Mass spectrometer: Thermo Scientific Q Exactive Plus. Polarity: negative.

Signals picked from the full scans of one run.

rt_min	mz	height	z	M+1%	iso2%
8.19	457.2113	2.5e5	-	-	-
8.20	210.0782	3.5e5	1	9	-
8.20	237.1256	2.1e5	1	12	-
8.20	447.1792	2.0e5	1	26	-
8.20	359.1156	9.8e4	1	19	-
8.22	257.1672	4.3e5	1	16	-
8.22	392.2032	2.7e5	1	20	4
8.22	438.2087	2.5e5	1	24	-
8.22	301.1572	1.5e5	1	17	-
8.22	357.1030	1.2e5	1	20	-
8.22	455.1991	1.1e5	1	22	-
8.22	267.0887	9.2e4	-	-	-
8.22	345.2298	9.0e4	1	20	-
8.22	112.9861	9.8e5	-	-	-
8.24	209.0805	1.4e5	1	8	-
8.24	252.5739	8.1e5	2	25	-
8.24	220.0990	7.1e5	1	12	-
8.24	823.4819	4.0e5	1	38	12
8.24	506.1547	1.2e5	1	25	8
8.25	899.5630	1.1e6	1	43	13
8.25	916.5544	1.1e5	1	45	16
8.27	335.1629	5.0e5	1	17	3
8.27	303.1365	2.2e5	1	16	-
8.27	259.1464	1.0e5	1	11	-
8.27	505.2105	8.8e4	1	40	-
8.28	361.1311	3.6e5	1	21	-
8.29	461.1872	4.4e5	1	24	3
8.29	583.2971	1.3e5	1	30	-
8.30	529.3407	2.8e5	1	33	6
8.30	913.5434	2.4e5	1	45	13
8.31	273.1722	2.9e5	1	14	-
8.32	437.0932	2.1e5	1	24	-
8.32	239.1302	2.0e5	1	14	-
8.32	431.2130	9.0e4	1	24	-
8.33	355.1054	1.8e5	1	17	-
8.33	503.2823	1.7e5	1	27	-
8.33	513.2367	6.4e5	1	28	5
8.33	473.2792	4.8e5	1	26	4
8.33	203.1300	4.1e5	1	11	-
8.34	245.1407	9.3e5	1	11	-
